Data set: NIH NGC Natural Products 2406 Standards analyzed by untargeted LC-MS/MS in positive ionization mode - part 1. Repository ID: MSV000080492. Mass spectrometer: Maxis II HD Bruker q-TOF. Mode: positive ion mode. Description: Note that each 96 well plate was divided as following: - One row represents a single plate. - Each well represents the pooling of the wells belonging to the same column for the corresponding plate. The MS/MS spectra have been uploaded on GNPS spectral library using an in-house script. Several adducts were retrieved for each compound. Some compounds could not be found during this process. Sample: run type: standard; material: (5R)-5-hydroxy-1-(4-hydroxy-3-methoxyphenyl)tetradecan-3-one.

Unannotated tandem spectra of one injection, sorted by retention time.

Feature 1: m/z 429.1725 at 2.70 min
429.1703	353
411.1509	146
397.0490	107
333.1820	108
269.0759	262
265.0863	262
225.0917	165
202.0974	162
201.0917	210
199.0760	137
197.0626	156
193.0551	112
187.0794	113
184.0856	109
183.0797	277
161.0585	148
153.0661	156
147.0460	507
131.0835	108
131.0541	213
121.0668	149
107.0501	999

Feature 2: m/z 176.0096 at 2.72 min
152.9853	53
146.0064	83
125.0090	204
120.0026	81
118.9934	91
116.0059	279
109.9912	124
108.9970	92
104.0158	454
103.9574	72
95.9985	173
95.0922	117
95.0113	999
86.9916	89
86.0046	679
78.9981	155
77.9891	107
76.9996	181

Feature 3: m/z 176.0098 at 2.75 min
147.0045	52
146.0080	49
137.0014	80
125.0108	154
116.9927	127
116.0062	204
115.8539	56
107.9943	111
104.0134	640
96.0021	115
95.0093	999
86.9924	142
86.0042	356

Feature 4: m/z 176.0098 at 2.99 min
146.0069	101
139.9619	35
125.0107	196
116.9948	37
116.0059	214
104.0153	236
103.9993	57
95.9949	64
95.0095	999
86.9930	90
86.0041	194
85.9813	38
77.0004	82

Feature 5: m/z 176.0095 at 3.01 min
146.0038	46
126.0079	42
125.0124	222
116.0058	590
115.1201	44
107.1224	50
106.9975	47
104.0132	865
96.1023	58
96.0008	219
95.9776	70
95.0088	999
88.9585	42
86.9938	54
86.0017	110
77.9892	56
77.0003	63

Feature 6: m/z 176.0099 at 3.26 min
146.0080	98
125.0103	203
118.0017	66
116.0084	221
109.0262	137
104.0154	447
102.9497	61
96.0328	42
95.9954	41
95.0092	999
86.9979	192
86.0025	96
81.0177	102

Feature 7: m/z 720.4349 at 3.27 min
720.4351	299
480.2664	109
444.2320	72
247.1709	66
234.0982	999
229.1583	95
223.1703	62
216.0867	302
198.0765	317
174.0724	59
167.0549	50
166.0501	636
156.0655	261
139.0579	51
138.0549	481
137.0969	51
127.0359	56
109.0306	54
107.0865	78
103.0387	53
95.0848	46
90.0542	60

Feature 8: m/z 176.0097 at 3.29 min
156.8085	68
146.0133	278
129.0042	106
125.0112	125
118.9956	136
117.0037	91
116.0087	301
107.0051	117
104.0732	84
104.0155	348
98.0031	107
96.0000	127
95.0608	50
95.0109	999
87.9990	90
86.0038	204
76.9856	117

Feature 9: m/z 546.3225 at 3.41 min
546.3231	999
410.2690	25
409.2597	35
408.2544	32
396.2528	22
395.2428	21
380.2632	12
366.2123	27
353.1933	14
352.1939	34
338.1767	23
324.1909	13
274.2152	18
273.2106	16
272.2020	30
231.1564	16
230.1548	115
229.1465	16
217.1434	37
216.1380	74
174.0899	14
137.0602	66

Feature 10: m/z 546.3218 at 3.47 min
546.3249	999
530.3294	75
505.0884	67
502.1785	85
469.3134	120
468.2941	188
396.2914	88
366.2151	143
351.9835	185
272.1818	73
271.1530	70
260.2028	82
230.1594	134
228.1327	73
186.0913	75
173.1272	67
160.0750	93
159.0184	66
145.0972	68
137.0601	204
136.0623	204
119.0870	67

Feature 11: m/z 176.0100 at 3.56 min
125.0051	192
116.9984	151
116.0060	487
108.9933	122
108.0111	60
104.9004	158
104.0147	999
97.0089	130
96.9179	101
95.0114	913
88.0934	76

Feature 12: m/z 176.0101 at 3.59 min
146.0074	546
125.0119	247
118.9479	95
115.9975	240
105.0127	143
104.0181	427
100.0223	150
96.9961	120
96.0037	255
95.0093	999
86.0047	378
77.0014	121

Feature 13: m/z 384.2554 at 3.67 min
384.2514	999
312.1591	65
296.1774	51
249.2104	54
248.2029	117
218.1518	141
212.1473	59
204.1777	65
204.1381	178
203.0159	52
190.1735	86
190.1255	160
188.0246	47
186.1290	47
176.1088	75
174.1241	46
160.0750	51
147.0475	44
137.0591	964
122.0393	113
112.9981	66
107.0736	122

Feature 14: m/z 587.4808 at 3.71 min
295.2469	112
294.2427	999
221.1547	160
121.1010	49
95.0852	32

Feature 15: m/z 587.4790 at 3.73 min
295.2464	149
294.2426	999
221.1542	194
185.1295	31
121.1011	115
93.0707	54

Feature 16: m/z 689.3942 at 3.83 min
689.3928	534
413.2190	159
138.0634	64
138.0476	53
137.0479	999

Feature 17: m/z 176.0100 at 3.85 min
146.0072	114
116.0069	197
107.0199	83
104.0088	88
97.0016	110
95.9994	424
95.0097	999
86.0053	136

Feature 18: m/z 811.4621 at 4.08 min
418.2290	129
417.2250	999
416.2805	38
357.2038	50
297.1806	34
177.0914	74
151.0755	126

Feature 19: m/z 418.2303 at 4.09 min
418.2346	999
402.3040	98
358.2077	130
357.1980	133
357.1658	76
334.2245	74
326.8071	87
311.3077	68
301.1610	122
297.1810	91
237.0444	74
191.1039	171
180.1403	74
179.0953	86
178.0934	91
177.0901	126
173.1310	99
152.0794	235
151.0772	869
138.1339	103
107.0520	158
86.1007	122

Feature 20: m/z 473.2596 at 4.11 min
335.2187	69
283.2899	42
275.2062	225
264.7779	40
260.1798	64
221.1528	32
205.1216	31
191.1073	185
189.0899	62
177.0910	627
165.0915	141
151.0753	999
150.0629	46
149.0945	43
147.0824	37
121.0652	93
91.0518	86
79.0213	501

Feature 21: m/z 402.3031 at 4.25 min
402.3047	999
335.2226	97
317.2121	196
287.1382	180
205.1473	102
199.1506	174
199.1226	97
193.1582	177
190.0171	130
152.1089	111
145.1043	116
141.0990	155
133.1020	170
121.1050	106
112.0752	115
111.0834	257
94.9887	127
93.0691	154
86.0957	138
84.0857	143
83.0487	107
79.0529	172

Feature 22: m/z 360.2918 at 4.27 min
360.2953	999
257.2011	125
229.1979	192
191.1419	109
173.0935	158
163.1478	78
147.1183	301
137.0973	107
131.0849	104
113.0957	265
112.0683	97
108.0914	74
107.0884	120
107.0507	176
105.0709	146
105.0475	82
95.0852	140
93.0722	277
91.0553	270
86.0978	204
81.0726	241
81.0332	180

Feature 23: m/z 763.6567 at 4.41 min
430.3349	262
426.2981	173
416.3144	92
415.2256	91
398.3089	681
389.3108	103
384.3053	123
382.3333	999
364.3210	375
363.0686	92
361.2364	102
356.2751	131
341.6593	103
332.2628	92
314.2180	105
267.1755	87
258.1009	150
152.1068	178
146.0582	84
140.1081	162
112.0751	274
81.0716	120

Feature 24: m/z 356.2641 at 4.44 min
279.2545	198
278.2504	999
278.1407	58
261.2237	93
233.2265	61
222.1937	73
163.1515	53
151.1147	67
137.0935	72
135.1188	97
135.0822	51
123.1190	60
110.0599	110
109.1030	102
105.0430	58
98.0614	116
95.0863	59
94.0408	54
93.0667	80
81.0689	155
79.0512	147
79.0207	206

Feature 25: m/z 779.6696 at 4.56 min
420.2521	108
410.3024	77
399.2750	100
394.2936	47
390.3331	123
389.3193	80
388.3203	56
384.2895	63
383.2848	57
382.2730	367
373.3274	169
372.3260	999
364.3183	126
364.2876	42
332.2531	49
330.3146	38
316.2675	52
259.2576	38
184.0698	52
175.1477	52
112.0750	122
86.0957	46

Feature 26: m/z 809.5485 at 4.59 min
412.2850	67
411.3029	52
410.3050	44
399.2704	204
398.2678	999
388.3234	38
313.1853	33
276.2300	38
161.0603	32
135.0439	239
98.0957	41
86.0962	56

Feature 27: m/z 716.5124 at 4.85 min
663.4586	169
526.3207	195
525.3161	741
509.2859	93
508.3162	108
507.3062	421
467.2758	372
449.2657	172
369.1664	235
330.1373	93
329.1355	544
315.1196	188
313.1041	511
311.1240	435
281.0796	100
279.0989	123
274.1140	88
273.1099	696
272.0970	121
271.0942	999
269.1143	231
241.0842	108

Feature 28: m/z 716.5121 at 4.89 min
663.4774	78
526.3230	136
525.3215	431
509.2890	72
508.3119	70
507.3124	257
467.2790	208
449.2636	53
369.1701	155
329.1370	241
315.1201	188
314.1097	94
313.1053	425
311.1275	229
283.0965	54
274.1174	63
273.1118	485
272.1008	169
271.0959	999
269.1183	212
253.0833	60
241.0874	80

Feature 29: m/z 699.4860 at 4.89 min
526.3221	104
525.3208	241
508.3008	92
507.3088	231
467.2740	229
449.2697	117
372.3265	80
369.1743	87
353.1380	87
341.1356	96
329.1376	305
315.1258	239
314.1092	89
313.1046	357
311.1280	379
283.0906	118
279.1024	129
273.1095	525
272.1017	238
271.0952	999
269.1186	275
241.0848	208

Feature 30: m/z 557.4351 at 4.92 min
374.3324	61
373.3322	349
372.3287	999
168.1033	171
140.1088	34
112.0757	92
84.0803	37

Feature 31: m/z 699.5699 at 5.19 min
507.3070	36
389.3261	220
388.3212	999
373.3287	173
372.3263	845
329.1388	31
320.2599	54
302.2457	68
294.2438	131
273.1113	57
272.0995	38
271.0978	146
135.1167	33
112.0749	183
86.0966	83
84.0824	35

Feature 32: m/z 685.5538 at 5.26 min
389.3253	126
388.3223	822
373.3299	126
372.3285	729
302.2497	43
281.2308	119
280.2281	999
149.1322	30
121.1017	32
112.0768	135
95.0856	32
86.0968	106

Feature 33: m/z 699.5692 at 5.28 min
699.5766	130
389.3259	199
388.3222	999
373.3298	216
372.3275	942
372.2654	51
333.2449	62
294.2469	59
292.2298	99
273.1146	70
271.1021	101
197.1886	65
192.1366	63
179.0735	221
138.0623	85
137.0609	954
123.1177	49
121.0997	48
112.0760	149
107.0857	66
93.0736	52
86.0974	116

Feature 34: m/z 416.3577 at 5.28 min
409.1855	39
340.4012	70
339.3525	149
338.3442	557
322.3194	67
321.3138	132
303.3076	45
268.2710	40
247.2413	34
184.1701	65
157.1025	33
153.9933	41
149.1348	59
147.1171	41
142.1240	38
139.1111	76
135.1191	39
121.0985	38
117.9696	38
114.0891	39
81.0730	42
79.0213	999

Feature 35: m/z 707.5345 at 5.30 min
707.5416	92
661.5387	273
564.4632	256
563.4619	969
549.4341	158
535.4198	320
507.4057	208
412.3192	87
411.3134	179
410.3070	313
369.2556	168
368.2549	416
354.2416	999
326.2118	369
319.2122	119
318.1979	260
312.2315	179
304.2288	317
274.1897	95
238.9021	109
216.1308	108
166.0506	86

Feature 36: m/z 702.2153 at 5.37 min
445.1245	147
430.0895	140
429.0885	534
372.1052	223
371.1017	751
360.0311	139
359.0269	178
356.0703	183
355.0728	999
303.0190	99
300.0624	199
299.0627	890
297.0795	229
286.0112	102
285.0114	449
281.0477	175
267.0047	116
225.0451	803
223.0632	212
167.0567	225
149.0447	148
91.0578	231

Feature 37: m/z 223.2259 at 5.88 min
206.2025	376
190.1555	88
154.9959	116
152.9523	99
150.1383	999
149.1365	192
144.9924	156
135.1139	126
124.1198	162
122.1074	167
121.0984	199
119.0647	133
110.1117	119
107.0950	94
106.0746	160
105.0697	89
94.0751	137
92.0595	100
91.0370	88
79.0523	168
78.0455	91
77.0385	95

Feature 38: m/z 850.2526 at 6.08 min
445.1114	250
429.0885	359
373.0815	107
372.0981	215
371.1006	549
361.0189	95
359.0282	515
356.0691	207
355.0688	999
303.0223	130
301.0584	87
300.0629	232
299.0601	873
285.0081	571
281.0515	164
266.9980	142
225.0421	513
224.0668	90
223.0622	252
167.0555	199
149.0428	117
91.0555	171

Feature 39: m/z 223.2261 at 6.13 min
223.2283	124
206.1983	199
205.9210	90
150.1351	999
149.1313	254
147.1120	89
124.1214	66
124.0989	74
123.1154	75
122.1015	160
121.0965	173
108.0875	448
108.0537	65
107.0856	452
105.0488	189
96.0534	153
94.0743	199
93.0695	323
91.0523	153
81.0704	441
80.0550	79
77.0399	108

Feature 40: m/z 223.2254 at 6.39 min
223.2272	77
206.2029	143
150.1378	999
149.1363	508
138.1376	58
136.1178	84
135.1163	54
133.0793	64
119.0838	77
109.1037	133
108.0896	140
107.0867	362
105.0447	98
94.0745	183
93.0694	326
92.0581	53
91.0500	149
83.0880	64
82.0682	70
81.0639	108
79.0586	289
78.0443	61

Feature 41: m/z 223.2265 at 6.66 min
223.2302	196
206.2032	507
205.1957	357
150.1377	999
149.9114	97
149.1334	471
136.1199	220
135.1215	282
123.1178	187
122.1045	200
121.1017	494
120.0934	117
110.1006	153
109.1046	95
108.0892	220
107.0861	300
106.0705	232
106.0485	95
105.0439	242
93.0606	113
92.0552	201
83.0856	99

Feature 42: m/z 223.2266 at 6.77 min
223.2275	407
206.2000	445
205.1986	45
150.1366	999
149.1353	511
149.0533	75
136.1197	77
135.1187	111
124.1220	135
123.1201	61
122.1067	310
110.1120	286
107.0844	240
105.0710	221
105.0466	201
96.0521	101
95.0506	61
93.0716	170
91.0570	135
82.0735	216
79.0571	364
77.0380	133

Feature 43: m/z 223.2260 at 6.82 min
206.1983	269
150.1382	999
149.1317	459
124.1222	114
122.1096	195
120.0921	155
110.1045	82
108.0875	233
107.0850	135
106.0762	185
105.0692	122
105.0449	405
96.0872	109
94.0723	128
93.0692	316
93.0481	119
92.9506	142
92.0556	103
91.0552	314
83.0689	105
82.0693	93
79.0544	128

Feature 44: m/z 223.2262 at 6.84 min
206.1957	348
150.1337	999
149.1302	435
135.1126	199
124.1149	137
123.1109	196
121.0997	59
120.0913	80
109.0850	81
108.0875	127
107.0821	293
106.0696	69
105.0696	65
105.0469	68
96.0906	75
96.0499	83
95.0822	73
93.0679	146
92.0573	162
91.0541	51
81.0681	163
79.0585	90

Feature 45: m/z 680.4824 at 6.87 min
665.4641	51
664.4543	358
663.4507	999
608.3897	200
607.3891	660
552.3243	124
551.3259	566
551.2607	30
497.2715	33
496.2654	159
495.2632	813
440.2030	137
439.2004	400
384.1477	64
383.1365	287
328.0797	51
327.0741	161
308.1109	34
307.1075	39
251.0513	31
147.1162	35

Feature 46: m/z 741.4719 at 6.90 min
665.4631	41
664.4565	317
663.4573	999
663.3600	34
609.3912	36
608.3935	250
607.3930	655
552.3419	89
551.3300	352
551.2521	36
497.2811	33
496.2682	213
495.2665	960
440.2118	73
439.2018	493
384.1441	68
383.1385	372
383.0995	68
327.0821	187
251.0465	57
147.1178	56

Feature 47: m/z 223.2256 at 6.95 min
223.2221	110
206.1988	246
150.1349	999
149.1326	682
135.1151	141
124.1183	100
123.1007	76
122.1060	101
121.1022	110
120.0857	68
110.1057	139
108.0894	248
107.0845	280
106.0745	81
105.0459	88
96.0540	80
93.0714	160
92.0583	100
82.0726	148
81.0698	203
80.0629	84
79.0513	115

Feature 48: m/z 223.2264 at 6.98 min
223.2236	202
206.2497	135
206.1984	291
150.1367	999
149.1281	581
136.1236	363
133.0975	95
124.1225	379
123.1189	119
122.1063	183
121.1018	89
108.0881	379
107.0862	530
105.0420	380
104.0549	135
96.0910	94
94.0722	132
93.0688	611
92.0546	115
91.0538	212
82.0723	144
79.0522	179

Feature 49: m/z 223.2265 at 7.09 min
206.1942	291
205.1927	89
150.1351	999
149.1316	329
136.1201	47
135.1141	47
133.0817	118
124.1145	101
123.1168	288
122.1001	92
121.0989	70
109.0986	210
108.0881	299
107.0853	596
106.0723	120
105.0706	171
95.0849	113
94.0723	111
93.0675	166
81.0622	170
80.0554	91
79.0536	145

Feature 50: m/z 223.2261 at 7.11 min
206.2002	574
150.1359	999
149.1312	425
147.1185	154
139.9372	62
136.1268	149
135.1135	79
122.9171	124
121.1022	310
108.0897	459
107.0766	181
106.0749	207
106.0463	181
105.0699	188
105.0439	79
96.0866	70
93.0703	142
92.0583	109
82.0715	91
80.0582	87

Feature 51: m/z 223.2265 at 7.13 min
207.1971	46
206.1998	129
164.1529	61
163.1511	68
151.1346	53
150.1361	999
149.1350	273
138.1391	113
136.1204	160
124.1253	57
123.1201	95
121.1020	63
109.1004	104
107.0852	54
106.0424	81
105.0667	68
105.0399	100
94.0598	97
93.0713	80
82.0644	74
81.0728	61
79.0532	206

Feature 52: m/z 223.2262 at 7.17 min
206.1994	804
205.1949	260
150.1345	999
149.1355	820
136.1181	272
124.1197	241
122.1044	487
121.1053	110
107.0827	243
105.0443	252
103.0501	114
96.0499	103
95.0849	144
94.0724	105
93.0630	139
92.0599	245
91.0572	108
84.0796	99
82.0609	127
81.0683	209
79.0555	104
78.0463	106

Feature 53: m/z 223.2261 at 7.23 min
223.2291	132
206.2007	113
178.1470	66
150.1352	999
149.1316	162
135.1121	80
122.1003	315
120.0620	115
119.0884	146
119.0615	61
110.1050	56
109.0970	161
108.0913	115
107.0855	286
106.0738	214
105.0709	175
105.0424	262
96.0789	77
93.0684	223
92.0452	80
91.0566	74
83.0856	58

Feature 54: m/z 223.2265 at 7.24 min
206.1983	649
205.1983	79
164.1562	162
150.1352	999
149.1320	833
136.1172	97
135.1211	81
135.1015	76
124.1229	107
123.1160	133
121.1002	277
119.0835	85
110.1096	221
109.1044	119
108.0902	411
107.0858	657
106.0499	119
94.0712	434
92.0607	284
91.0536	353
83.0821	84
81.0708	77

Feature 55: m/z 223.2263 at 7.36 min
223.2242	71
206.1956	216
164.1477	80
154.9455	102
150.1359	999
149.1287	442
124.1232	77
121.1005	373
120.0890	86
110.1058	62
109.1036	86
108.0863	96
107.0834	194
105.0678	164
97.9178	76
95.0891	109
94.0711	80
93.0714	238
92.0587	230
91.0542	161
80.0574	153
79.0436	109

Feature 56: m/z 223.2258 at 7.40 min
206.1968	198
164.1483	80
150.1348	999
149.1335	113
148.8525	50
147.1016	59
136.1163	105
122.1042	99
121.1048	73
120.0669	130
119.0604	67
108.0877	300
107.0840	241
106.0455	48
105.0434	77
95.0764	68
95.0508	75
94.0738	291
93.0683	61
92.0584	102
91.0566	46
81.0688	50

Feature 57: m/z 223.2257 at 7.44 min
206.1952	246
206.1668	78
205.2007	107
150.1351	999
149.1339	712
124.1216	72
123.0483	89
122.1020	152
121.1011	273
112.1251	94
109.1041	141
108.0887	340
107.0860	276
106.0447	75
96.0876	97
96.0517	85
95.0750	73
94.0716	188
93.0667	252
91.0583	126
79.8817	101
79.0567	69

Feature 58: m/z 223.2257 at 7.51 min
206.2017	428
162.1413	142
150.1367	997
149.1334	999
142.9478	83
124.1196	132
123.1150	48
122.1008	60
119.0642	138
108.0893	343
107.0854	78
106.0708	91
106.0522	90
105.0465	139
96.0551	148
94.0741	298
93.0700	450
82.0743	87
81.0720	90
79.0555	392

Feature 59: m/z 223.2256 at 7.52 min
223.2278	253
206.2000	399
164.1511	75
150.1381	999
149.1365	539
136.1269	79
123.1170	114
123.0807	72
122.1075	88
121.1031	173
109.0982	245
108.0891	321
107.0873	445
106.0495	110
105.0731	102
97.1006	111
94.0816	97
93.0686	91
92.0609	86
91.0549	307
79.0498	89
77.0423	112

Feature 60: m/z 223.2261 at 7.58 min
206.2037	193
150.1395	999
149.1311	513
124.1188	78
123.0844	104
122.0988	134
119.0884	122
119.0542	382
110.1091	124
108.0889	142
107.0827	141
107.0565	80
105.0463	151
95.0494	165
94.0735	176
93.0686	411
92.0577	208
91.0551	495
81.0708	179
79.0539	96
78.0359	78
77.0406	127

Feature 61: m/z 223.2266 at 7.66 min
223.2294	74
206.2003	141
166.9581	67
150.1383	999
149.1330	252
136.1223	202
133.0752	96
122.1078	157
121.1030	259
119.0852	42
108.0875	75
107.0833	58
105.0706	210
105.0458	133
95.0875	113
93.0710	214
91.0547	317
82.0766	144
81.0672	120

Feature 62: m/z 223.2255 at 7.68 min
206.1968	162
205.1990	73
156.9851	54
151.1432	61
150.1383	999
149.1298	363
136.1222	132
124.1186	113
122.1015	124
120.0904	107
110.1059	142
108.0905	222
107.0814	214
105.0466	231
96.0927	186
94.0764	201
93.0725	300
92.0563	72
91.0565	56
89.9833	77
81.0707	72
77.0373	63

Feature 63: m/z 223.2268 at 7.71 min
223.2298	87
206.2016	240
150.1374	999
149.1335	116
136.1213	305
133.0777	72
123.1160	225
121.1046	79
120.0874	95
119.0657	82
110.1042	157
109.1007	80
109.0698	110
107.0884	187
106.0493	101
103.9523	80
103.0544	91
96.0866	98
95.0514	166
93.0739	282
91.0514	169
80.0579	84
